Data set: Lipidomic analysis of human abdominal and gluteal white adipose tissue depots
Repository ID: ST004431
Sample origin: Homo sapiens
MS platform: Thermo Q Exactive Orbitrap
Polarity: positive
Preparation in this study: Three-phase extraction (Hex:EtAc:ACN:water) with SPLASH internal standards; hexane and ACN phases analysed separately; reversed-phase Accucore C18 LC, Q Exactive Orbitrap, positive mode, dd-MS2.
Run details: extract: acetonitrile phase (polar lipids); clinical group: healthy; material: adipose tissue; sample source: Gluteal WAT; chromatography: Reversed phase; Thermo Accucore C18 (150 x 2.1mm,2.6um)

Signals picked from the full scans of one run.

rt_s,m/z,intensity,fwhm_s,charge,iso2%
1129,637.4696,5.6e4,27,-,-
1131,532.4405,6.6e4,56,-,-
1134,610.5419,5.5e4,21,-,-
1137,917.7010,1.6e5,19,1,-
1139,328.2568,5.1e4,19,-,-
1142,754.6930,1.5e5,21,1,-
1142,759.6486,1.4e5,18,-,-
1144,858.7568,1.1e5,37,-,-
1144,483.6478,6.4e4,21,-,-
1144,408.2310,5.4e4,34,-,-
1147,785.6642,2.3e5,42,-,-
1147,541.4515,5.9e4,45,-,-
1150,1143.3716,3.8e5,11,1,55
1150,1142.3707,3.3e5,11,-,-
1150,832.7407,2.1e5,42,1,-
1150,479.1073,5.5e4,32,-,-
1152,837.6951,1.6e5,37,1,-
1152,439.3157,6.5e4,35,-,-
1152,326.2332,4.7e4,32,-,-
1155,582.8638,6.4e4,40,-,-
1155,553.4611,5.5e4,24,-,-
1155,457.2758,5.1e4,34,-,-
1158,863.7117,8.9e4,29,-,-
1158,859.7601,8.0e4,29,-,-
1158,470.3335,5.7e4,29,-,-
1163,786.6675,1.3e5,42,-,-
1163,415.1068,5.4e4,16,-,-
1166,780.7088,3.0e5,37,1,-
1166,922.7879,2.7e5,21,1,-
1166,927.7428,2.2e5,21,1,-
1166,906.7762,6.4e4,19,-,-
1166,453.3988,6.2e4,112,-,-
1166,255.1960,5.2e4,35,-,-
1166,356.2893,5.0e4,21,-,-
1168,806.7248,3.0e5,42,1,-
1168,811.6806,2.4e5,40,1,-
1168,561.1108,6.7e4,584,-,-
1168,699.7978,6.0e4,21,-,-
1168,837.7382,6.0e4,32,-,-
1168,280.2358,5.7e4,29,-,-
1171,855.8306,5.4e4,40,-,-
1171,325.2377,5.3e4,51,-,-
1174,476.3307,5.8e4,59,-,-
1174,610.5418,5.8e4,37,-,-
1174,427.2461,5.8e4,45,-,-
1176,453.1667,6.0e4,24,-,-
1179,841.6691,4.7e5,27,1,21
1179,937.7845,1.0e5,21,-,-
1179,945.7147,7.6e4,19,-,-
1179,852.7982,6.8e4,109,-,-
1179,918.8132,6.2e4,24,-,-
1179,307.1906,6.1e4,45,-,-
1179,306.2432,6.0e4,107,-,-
1182,728.6598,9.3e4,11,-,-
1182,514.8767,8.5e4,765,-,-
1182,623.3053,6.4e4,276,-,-
1182,709.5167,6.0e4,38,-,-
1182,406.9535,5.5e4,29,-,-
1184,919.7164,6.1e5,16,1,23
1184,926.8179,2.5e5,21,1,-
1184,815.6543,1.8e5,24,1,-
1184,683.6019,1.7e5,19,1,-
1184,787.8429,1.0e5,716,-,-
1187,283.2270,6.7e4,297,-,-
1190,439.1513,1.2e5,921,-,-
1190,464.8955,7.8e4,746,-,-
1190,571.4288,6.1e4,62,-,-
1190,577.5200,5.9e4,56,-,-
1190,615.4574,5.9e4,64,-,-
1190,274.2745,5.4e4,35,-,-
1192,378.9012,9.7e4,830,-,-
1192,932.8297,8.6e4,27,-,-
1192,287.2223,6.4e4,160,-,-
1192,263.1647,6.0e4,32,-,-
1192,522.3858,5.5e4,46,-,-
1195,768.7088,6.1e5,16,1,-
1195,773.6642,5.6e5,14,1,-
1195,408.9194,6.3e4,91,-,-
1195,267.1586,6.0e4,99,-,-
1198,356.3892,5.6e4,19,-,-
1198,687.2024,5.4e4,19,-,-
1200,575.8481,5.9e4,22,-,-
1200,894.8105,5.7e4,78,-,-
1203,373.2955,5.6e4,30,-,-
1206,927.7429,1.6e5,11,1,-
1206,922.7890,1.5e5,13,-,-
1206,553.4608,6.2e4,32,-,-
1209,886.7886,2.4e5,19,1,-
1209,255.1960,5.3e4,35,-,-
1209,476.3309,5.2e4,24,-,-
1211,834.7561,6.1e5,35,1,-
1211,839.7120,4.8e5,29,1,19
1211,891.7423,2.1e5,16,-,-
1211,855.6857,9.6e4,11,-,-
1211,427.2463,5.2e4,27,-,-
1211,414.1839,5.2e4,46,-,-
1214,372.1366,6.0e4,102,-,-
1214,855.8303,5.8e4,32,-,-
1214,269.1752,5.7e4,40,-,-
1214,319.2251,5.5e4,35,-,-
1217,860.7718,4.9e5,29,1,-
1217,865.7272,4.3e5,29,1,17
1217,881.7020,8.4e4,11,-,-
1217,950.8183,7.4e4,16,-,-
1217,306.2432,5.6e4,24,-,-
1217,267.2324,5.2e4,21,-,-
1219,737.5561,4.6e5,16,1,-
1219,813.6955,4.4e5,40,1,-
1219,809.7435,2.8e5,43,-,-
1219,732.6010,2.1e5,16,1,-
1219,955.7733,6.3e4,13,-,-
1222,924.8035,3.5e5,21,1,-
1222,696.5788,6.1e4,35,-,-
1222,829.6695,5.9e4,24,-,-
1222,488.9567,5.2e4,13,-,-
1225,929.7588,3.4e5,21,1,-
1225,945.7326,8.4e4,11,-,-
1225,478.1792,5.8e4,83,-,-
1227,326.2330,5.0e4,32,-,-
1230,782.7242,4.2e5,19,1,-
1230,899.7914,2.4e5,16,-,-
1230,788.6821,1.6e5,19,-,-
1233,808.7400,5.1e5,45,-,-
1233,411.1199,7.7e4,738,-,-
1233,684.6142,6.8e4,59,-,-
1233,300.2175,6.5e4,43,-,-
1233,372.0665,5.5e4,19,-,-
1235,365.2782,7.3e4,99,-,-
1235,358.3685,6.2e4,99,-,-
1235,774.2749,6.0e4,97,-,-
1238,837.7376,7.1e4,32,-,-
1238,862.7480,6.8e4,38,-,-
1241,914.8175,2.2e5,11,-,-
1241,973.7451,1.4e5,11,-,-
1241,549.4885,8.7e4,22,-,-
1241,531.4093,8.0e4,584,-,-
1241,541.4513,7.0e4,83,-,-
1241,623.3051,6.6e4,390,-,-
1241,313.0976,5.5e4,40,-,-
1243,446.3486,6.9e4,171,-,-
1243,752.7916,6.4e4,22,-,-
1243,255.1960,6.2e4,118,-,-
1243,818.7825,5.7e4,35,-,-
1243,619.3531,5.4e4,48,-,-
1249,926.8181,4.2e5,19,1,-
1249,931.7737,2.9e5,19,1,-
1249,947.7296,2.2e5,14,-,-
1249,904.8233,1.8e5,27,-,-
1249,281.2117,5.9e4,46,-,-
1249,269.1753,5.6e4,62,-,-
1251,843.6850,4.5e5,14,1,-
1251,769.5276,2.8e5,14,-,-
1251,764.5734,1.4e5,14,-,-
1251,251.1638,5.5e4,65,-,-
1254,699.5973,6.3e4,33,-,-
1254,289.1782,5.7e4,121,-,-
1257,730.5854,4.4e5,16,1,-
1257,713.5579,2.3e5,14,1,-
1257,270.3162,5.1e4,32,-,-
1257,280.2356,5.1e4,41,-,-
1260,896.7976,7.2e4,113,-,-
1260,356.2891,6.4e4,124,-,-
1260,325.2010,5.8e4,29,-,-
1262,593.4435,6.0e4,38,-,-
1262,488.9569,5.7e4,46,-,-
1265,888.8035,5.3e5,16,1,16
1265,893.7595,3.9e5,16,1,-
1265,817.6700,1.0e5,11,-,-
1270,358.1512,7.0e4,725,-,-
1270,687.2032,5.9e4,24,-,-
1273,883.7173,9.9e4,11,-,-
1278,446.8888,1.1e5,814,-,-
1278,468.8162,5.5e4,27,-,-
1281,402.8253,5.3e4,29,-,-
1281,417.3020,5.0e4,13,-,-
1284,841.7272,4.6e5,27,1,18
1284,701.2562,6.1e4,35,-,-
1284,816.5702,5.6e4,21,-,-
1284,362.2909,5.2e4,21,-,-
1286,836.7717,5.1e5,43,1,-
1286,857.7019,6.1e4,11,-,-
1286,406.9537,5.6e4,30,-,-
1292,635.8808,5.5e4,40,-,-
1292,267.2324,5.3e4,21,-,-
1295,975.7610,1.2e5,11,-,-
1295,457.2759,5.7e4,29,-,-
1295,536.8036,5.3e4,16,-,-
1297,930.8485,4.8e5,16,1,23
1297,928.8339,3.6e5,16,1,-
1297,933.7896,2.7e5,16,1,-
1297,343.1321,1.6e5,947,-,-
1297,916.8349,1.6e5,11,-,-
1297,926.8177,9.3e4,11,-,-
1297,306.2432,5.9e4,232,-,-
1297,356.3893,5.5e4,59,-,-
1297,637.4694,5.0e4,21,-,-
1300,810.7549,4.7e5,16,1,-
1300,815.7106,3.4e5,21,1,-
1300,450.3585,7.1e4,123,-,-
1300,665.4621,6.3e4,214,-,-
1300,504.3210,6.0e4,51,-,-
1300,619.3533,5.6e4,29,-,-
1302,726.6249,6.9e4,67,-,-
1302,832.2418,6.3e4,113,-,-
1302,699.5975,6.2e4,115,-,-
1302,610.5417,5.6e4,53,-,-
1302,688.5223,5.3e4,40,-,-
1302,402.3584,5.0e4,29,-,-
1302,436.8581,4.8e4,24,-,-
1305,949.7456,2.2e5,13,-,-
1305,577.5201,1.5e5,24,-,-
1305,603.5354,7.9e4,16,-,-
1305,593.5996,6.1e4,227,-,-
1305,372.1364,5.7e4,21,-,-
1305,369.2641,5.4e4,19,-,-
1305,325.2007,5.3e4,35,-,-
1305,303.1582,5.1e4,16,-,-
1308,371.1634,2.5e5,953,-,-
1308,313.0977,6.6e4,35,-,-
1308,729.5202,6.0e4,32,-,-
1308,714.4707,6.0e4,45,-,-
1308,258.1365,5.9e4,115,-,-
1308,571.4294,5.4e4,24,-,-
1308,532.4402,4.7e4,40,-,-
1311,670.5634,8.5e4,1089,-,-
1311,325.2378,6.1e4,72,-,-
1311,448.3514,5.7e4,37,-,-
1311,415.1065,5.5e4,59,-,-
1311,659.5156,5.3e4,48,-,-
1313,263.1647,6.2e4,133,-,-
1316,871.7162,4.3e5,13,1,-
1316,701.2562,6.1e4,75,-,-
1319,890.8187,3.0e5,27,1,-
1319,895.7753,1.9e5,16,-,-
1319,406.9537,5.6e4,93,-,-
1321,337.2165,5.4e4,53,-,-
1321,863.7536,5.1e4,16,-,-
1321,414.1840,4.6e4,24,-,-
1324,839.7535,8.9e4,1000,-,-
1324,916.8347,6.2e4,16,-,-
1327,461.3283,5.7e4,40,-,-
1327,894.8103,5.3e4,29,-,-
1327,342.2645,4.4e4,21,-,-
1329,864.8036,1.8e5,40,1,-
1329,869.7586,1.6e5,35,1,-
1329,696.5793,6.5e4,40,-,-
1329,687.2033,5.9e4,32,-,-
1329,326.2332,5.1e4,80,-,-
1332,829.7274,6.1e5,16,1,16
1332,588.5529,5.3e4,21,-,-
1337,729.5209,5.3e4,27,-,-
1337,453.1669,5.2e4,40,-,-
1337,358.3685,5.2e4,29,-,-
1337,593.4434,5.0e4,64,-,-
1340,267.2325,5.7e4,179,-,-
1342,615.4576,5.3e4,40,-,-
1345,838.7878,1.4e5,29,1,-
1345,843.7430,1.3e5,45,1,-
1345,615.5802,5.1e4,19,-,-
1348,341.2691,5.5e4,35,-,-
1348,359.8595,5.3e4,35,-,-
1348,542.9291,5.3e4,29,-,-
1348,290.8673,4.6e4,13,-,-
1350,930.8504,2.6e5,13,1,-
1350,935.8063,2.2e5,13,1,-
1350,270.3161,6.5e4,282,-,-
1353,446.3486,5.7e4,61,-,-
1353,296.2309,5.3e4,21,-,-
1353,532.8829,4.9e4,24,-,-
1353,760.5847,4.7e4,19,-,-
1356,356.3894,5.6e4,53,-,-
1356,457.2758,5.5e4,80,-,-
1356,585.4775,5.2e4,51,-,-
1356,852.7317,4.9e4,16,-,-
1356,436.8584,4.2e4,24,-,-
1359,295.2127,6.6e4,192,-,-
1359,392.9376,4.7e4,22,-,-
1361,638.3099,5.5e4,19,-,-
1361,460.2935,5.3e4,40,-,-
1364,964.7851,5.7e4,53,-,-
1367,925.7632,1.6e5,13,1,-
1367,684.6137,5.8e4,245,-,-
1367,714.4709,4.9e4,40,-,-
1369,379.2530,5.6e4,67,-,-
1369,846.4866,4.7e4,43,-,-
1369,381.2256,4.4e4,19,-,-
1372,274.8818,5.1e4,64,-,-
1372,317.3056,4.7e4,19,-,-
1375,356.2893,5.5e4,69,-,-
1375,857.7582,4.6e4,16,-,-
1377,575.8487,7.0e4,395,-,-
1377,476.3308,5.6e4,88,-,-
1380,369.4294,5.0e4,83,-,-
1383,372.1367,5.4e4,107,-,-
1383,974.8152,5.1e4,104,-,-
1385,311.1274,5.1e4,104,-,-
1385,302.2332,4.7e4,19,-,-
1388,303.1586,5.6e4,58,-,-
1388,565.8200,5.5e4,61,-,-
1388,532.8829,4.5e4,43,-,-
1388,271.1159,4.4e4,32,-,-
1391,497.8321,5.1e4,35,-,-
1396,852.8022,2.8e5,21,1,-
1396,857.7586,1.6e5,16,1,-
1396,601.4721,5.0e4,56,-,-
1396,358.3687,4.9e4,27,-,-
1396,923.8120,4.6e4,13,-,-
1396,341.2688,4.5e4,21,-,-
1396,255.9787,4.3e4,21,-,-
1399,504.3211,5.4e4,51,-,-
1399,675.4156,4.7e4,16,-,-
1399,261.0929,4.6e4,21,-,-
1399,554.4637,4.1e4,16,-,-
1401,448.3515,5.5e4,85,-,-
1401,372.1670,5.3e4,107,-,-
1404,325.2378,5.0e4,56,-,-
1407,464.9126,4.9e4,56,-,-
1409,701.2561,6.0e4,107,-,-
1412,638.5734,5.0e4,35,-,-
1412,481.2851,4.9e4,32,-,-
1412,638.3099,4.6e4,19,-,-
1412,260.9495,4.4e4,45,-,-
1415,420.9691,6.3e4,61,-,-
1415,464.3751,5.8e4,94,-,-
1415,672.7791,5.4e4,59,-,-
1415,627.2379,5.1e4,54,-,-
1415,415.1067,4.9e4,19,-,-
1415,362.2909,4.9e4,48,-,-
1417,643.8363,6.8e4,160,-,-
1417,369.2643,5.2e4,120,-,-
1417,532.3861,4.9e4,32,-,-
1420,461.3284,5.2e4,45,-,-
1422,470.8130,5.7e4,115,-,-
1422,528.9135,5.5e4,51,-,-
1425,892.7969,1.9e5,1002,-,-
1425,874.7877,7.9e4,54,-,-
1425,888.7668,7.1e4,101,-,-
1425,427.2462,6.1e4,296,-,-
1425,905.7626,6.0e4,56,-,-
1425,852.7320,5.5e4,27,-,-
1425,894.8108,5.4e4,32,-,-
1428,390.3225,6.9e4,218,-,-
1428,537.1676,6.7e4,21,-,-
1428,625.8518,5.2e4,27,-,-
1428,633.8076,5.0e4,27,-,-
1430,356.2893,5.6e4,32,-,-
1430,696.5792,5.5e4,93,-,-
1430,402.3586,5.0e4,45,-,-
1430,457.2759,4.6e4,56,-,-
1430,585.4777,4.3e4,35,-,-
1433,333.3351,5.1e4,19,-,-
1439,432.9193,5.7e4,232,-,-
1439,319.2252,5.2e4,163,-,-
1439,271.1159,4.6e4,35,-,-
1441,911.8062,1.2e5,16,-,-
1441,906.8492,9.5e4,11,1,-
1441,436.8588,5.7e4,54,-,-
1441,326.2332,5.1e4,78,-,-
1441,315.1790,4.9e4,62,-,-
1441,863.7541,4.9e4,40,-,-
1441,288.9559,4.1e4,16,-,-
1444,489.8772,6.5e4,239,-,-
1444,341.0943,5.8e4,43,-,-
1444,303.2901,4.7e4,11,-,-
1447,688.5228,6.4e4,181,-,-
1447,820.7797,5.5e4,32,-,-
1447,342.2642,5.5e4,32,-,-
1447,263.1646,5.4e4,16,-,-
1447,341.2691,5.3e4,24,-,-
1447,311.1274,5.1e4,96,-,-
1447,554.4635,4.3e4,22,-,-
1449,272.2227,5.7e4,38,-,-
1452,853.7309,5.6e4,64,-,-
1452,263.0821,5.1e4,51,-,-
1452,476.3310,4.9e4,27,-,-
1452,479.1074,4.3e4,22,-,-
1455,582.8638,5.2e4,22,-,-
1457,880.8322,8.4e4,14,-,-
1457,303.1398,4.7e4,32,-,-
1463,846.4866,5.7e4,56,-,-
1463,369.4294,5.1e4,16,-,-
1466,532.8830,5.0e4,35,-,-
1466,418.3498,4.6e4,37,-,-
1466,286.9077,4.5e4,29,-,-
1468,614.5738,4.9e4,21,-,-
1468,383.3164,4.8e4,72,-,-
1468,336.2387,4.7e4,61,-,-
1468,710.6299,4.4e4,40,-,-
1468,518.4339,4.0e4,22,-,-
1471,566.5715,5.5e4,189,-,-
1471,376.3068,5.0e4,32,-,-
1471,415.1068,4.9e4,48,-,-
1471,544.4251,4.4e4,29,-,-
1471,396.9077,4.3e4,13,-,-
1473,260.9495,4.5e4,19,-,-
1476,855.8297,6.8e4,334,-,-
1476,402.3585,5.1e4,27,-,-
1479,454.8666,5.0e4,21,-,-
1479,311.2951,4.7e4,27,-,-
1481,280.2357,6.2e4,197,-,-
